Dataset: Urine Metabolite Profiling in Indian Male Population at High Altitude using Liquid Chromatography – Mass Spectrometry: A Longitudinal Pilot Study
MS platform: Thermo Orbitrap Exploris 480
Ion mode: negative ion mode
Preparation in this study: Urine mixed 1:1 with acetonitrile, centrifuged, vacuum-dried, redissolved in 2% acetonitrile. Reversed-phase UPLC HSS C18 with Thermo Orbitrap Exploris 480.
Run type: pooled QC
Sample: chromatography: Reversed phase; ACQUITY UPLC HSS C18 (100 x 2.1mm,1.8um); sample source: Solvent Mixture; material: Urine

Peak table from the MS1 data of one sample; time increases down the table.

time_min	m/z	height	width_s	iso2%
6.52	474.2510	6.7e6	4	-
6.52	279.0533	6.6e6	5	-
6.52	309.1002	5.5e6	4	-
6.52	127.0761	5.2e6	5	-
6.52	251.0122	5.0e6	5	-
6.52	326.1056	4.2e6	4	-
6.52	521.2009	3.8e6	3	-
6.52	351.1071	2.6e6	10	-
6.52	326.1597	2.6e6	9	-
6.52	375.1114	2.4e6	12	-
6.54	285.1332	1.9e7	7	-
6.54	369.0812	1.9e7	4	-
6.54	329.1230	1.6e7	7	-
6.54	303.0976	1.5e7	3	-
6.54	453.1747	7.2e6	4	-
6.54	381.1174	4.7e6	23	-
6.54	319.1306	4.5e6	4	-
6.54	384.1106	4.1e6	4	-
6.54	193.0499	3.5e6	8	-
6.54	165.0551	3.2e6	7	-
6.54	317.1594	2.6e6	17	-
6.54	301.1645	2.3e6	31	-
6.56	229.0167	2.0e7	5	-
6.56	369.1176	1.6e7	4	-
6.56	313.1645	1.0e7	13	-
6.56	370.1314	7.3e6	4	-
6.56	413.1073	6.8e6	4	-
6.56	362.1628	6.2e6	5	-
6.56	167.0707	5.6e6	4	-
6.56	243.0322	4.7e6	7	-
6.56	253.1071	3.9e6	4	-
6.56	344.1159	3.3e6	15	-
6.56	451.1228	3.2e6	5	-
6.56	237.0758	2.7e6	4	-
6.56	208.0606	2.6e6	9	-
6.57	303.1073	1.3e7	5	-
6.57	227.1280	1.1e7	18	-
6.57	387.1104	1.1e7	4	-
6.57	477.1751	1.0e7	5	-
6.57	551.2116	6.4e6	4	-
6.57	258.1337	5.8e6	7	-
6.57	392.1812	5.4e6	5	-
6.57	493.2272	3.8e6	6	-
6.57	297.0063	3.3e6	5	-
6.57	279.1226	3.0e6	4	-
6.57	723.3058	2.4e6	12	-
6.59	397.1124	1.8e7	5	-
6.59	387.2008	1.7e7	5	-
6.59	141.0917	1.7e7	7	-
6.59	271.1540	1.6e7	5	-
6.59	269.1384	1.3e7	7	-
6.59	493.1002	6.9e6	6	-
6.59	162.0224	6.2e6	7	-
6.59	282.9907	5.0e6	5	-
6.59	245.1020	4.1e6	9	-
6.59	357.0812	4.0e6	5	-
6.59	393.2115	3.3e6	12	-
6.59	320.1161	3.3e6	14	-
6.59	343.1205	3.1e6	6	-
6.59	250.9680	2.6e6	9	-
6.59	747.3423	2.4e6	8	-
6.59	805.3464	2.3e6	20	-
6.61	407.1905	1.5e7	5	-
6.61	571.1470	1.2e7	5	-
6.61	273.0064	1.0e7	5	-
6.61	419.1543	7.2e6	7	-
6.61	295.0811	6.7e6	4	-
6.61	355.1019	6.1e6	6	-
6.61	308.1526	5.4e6	4	-
6.61	277.1070	5.2e6	6	-
6.61	369.1540	4.4e6	13	-
6.61	415.1593	4.4e6	8	-
6.61	489.1957	3.6e6	11	-
6.61	745.3263	2.6e6	5	-
6.61	312.1805	2.4e6	4	-
6.61	569.0947	2.3e6	4	-
6.62	296.0950	1.9e7	5	-
6.62	153.0916	1.8e7	4	-
6.62	273.0428	1.4e7	5	-
6.62	359.1696	1.2e7	18	-
6.62	167.0343	1.0e7	4	-
6.62	477.2323	1.0e7	4	-
6.62	499.2166	9.6e6	5	-
6.62	399.1644	8.4e6	11	-
6.62	216.1232	7.6e6	6	-
6.62	387.1281	6.6e6	12	-
6.62	239.0915	5.9e6	11	-
6.62	275.0584	4.7e6	5	-
6.62	388.1419	4.7e6	5	-
6.62	348.1472	4.4e6	3	-
6.62	471.1489	4.4e6	9	-
6.62	376.1784	4.1e6	9	-
6.62	363.1039	4.1e6	4	-
6.62	283.0846	3.8e6	4	-
6.62	461.1648	3.4e6	7	-
6.62	179.0707	3.1e6	7	-
6.64	231.1228	1.9e7	6	-
6.64	195.0655	1.9e7	5	-
6.64	175.0969	1.3e7	5	-
6.64	229.1436	9.9e6	4	-
6.64	333.1542	9.7e6	7	-
6.64	496.1806	7.2e6	5	-
6.64	281.1383	6.6e6	5	-
6.64	413.1072	6.5e6	5	-
6.64	903.3469	5.8e6	4	-
6.64	299.1124	5.2e6	5	-
6.64	344.1700	5.1e6	4	-
6.64	529.2271	4.9e6	4	-
6.64	407.1365	4.3e6	8	-
6.64	234.9731	4.3e6	5	-
6.64	891.3467	4.1e6	7	-
6.64	235.1000	4.0e6	6	-
6.64	409.1698	3.5e6	5	-
6.64	196.0972	3.5e6	4	-
6.64	399.1465	2.9e6	4	-
6.64	195.1019	2.6e6	12	-
6.64	330.1005	2.5e6	4	-
6.64	374.1886	2.5e6	20	-
6.64	270.9907	2.5e6	6	-
6.66	121.0292	1.6e7	4	-
6.66	414.1938	1.4e7	4	-
6.66	317.1131	9.0e6	4	-
6.66	390.1576	6.9e6	5	-
6.66	389.2164	6.4e6	5	-
6.66	331.1386	6.4e6	5	-
6.66	413.1436	5.0e6	3	-
6.66	465.1959	4.5e6	7	-
6.66	360.1471	4.0e6	9	-
6.66	463.1804	3.3e6	5	-
6.66	889.3670	3.2e6	10	-
6.66	547.2740	2.5e6	12	-
6.67	245.1384	1.4e7	5	-
6.67	217.1436	4.9e6	10	-
6.67	280.1179	3.8e6	5	-
6.67	405.2112	2.9e6	24	-
6.67	367.1382	2.5e6	22	-
6.67	875.3513	2.4e6	5	-
6.69	519.1850	1.8e7	4	-
6.69	510.1961	1.7e7	4	-
6.69	287.1489	1.6e7	6	-
6.69	142.0658	1.6e7	5	-
6.69	349.1853	1.4e7	14	-
6.69	165.0913	9.8e6	6	-
6.69	289.0740	7.6e6	4	-
6.69	731.2199	7.2e6	4	-
6.69	491.2112	6.7e6	8	-
6.69	256.1179	5.5e6	4	-
6.69	671.1992	5.4e6	4	-
6.69	189.1125	4.6e6	7	-
6.69	246.0473	4.6e6	5	-
6.69	621.2196	4.0e6	4	-
6.69	397.1487	3.9e6	19	-
6.69	677.2460	3.9e6	5	-
6.69	675.2667	3.1e6	5	-
6.69	151.0396	2.7e6	7	-
6.69	857.3413	2.5e6	4	-
6.71	247.1540	1.8e7	12	-
6.71	589.2379	1.8e7	4	-
6.71	160.0761	1.2e7	4	-
6.71	685.2144	9.4e6	4	-
6.71	591.2089	8.0e6	5	-
6.71	695.2562	6.3e6	5	-
6.71	303.0532	5.3e6	9	-
6.71	473.1645	4.3e6	9	-
6.71	398.1158	4.1e6	5	-
6.71	631.2040	4.1e6	5	-
6.71	311.1489	4.0e6	5	-
6.71	771.3051	4.0e6	10	-
6.71	925.3304	3.9e6	4	-
6.71	871.3575	3.8e6	5	-
6.71	321.1543	3.3e6	4	-
6.71	645.1837	3.3e6	4	-
6.71	553.1001	3.0e6	5	-
6.71	462.2045	2.2e6	19	-
6.72	373.1488	1.8e7	14	-
6.72	549.1956	1.6e7	4	-
6.72	315.0974	1.5e7	4	-
6.72	785.3211	9.0e6	4	-
6.72	271.1176	6.5e6	10	-
6.72	371.1696	4.4e6	27	-
6.72	311.1124	4.4e6	7	-
6.72	299.1488	4.0e6	8	-
6.72	789.3526	3.4e6	11	-
6.72	197.1175	3.4e6	4	-
6.72	301.1280	3.2e6	6	-
6.72	607.2041	2.9e6	6	-
6.72	815.3310	2.9e6	13	-
6.72	727.2425	2.8e6	7	-
6.72	362.1886	2.7e6	30	-
6.72	395.1332	2.3e6	17	-
6.74	385.1848	1.7e7	8	-
6.74	327.1073	1.4e7	4	-
6.74	845.3414	9.7e6	4	-
6.74	654.2776	9.3e6	3	-
6.74	386.1521	8.4e6	9	-
6.74	257.1020	7.4e6	6	-
6.74	813.3652	6.9e6	3	-
6.74	805.3107	6.8e6	4	-
6.74	353.0862	6.1e6	5	-
6.74	493.2270	5.6e6	6	-
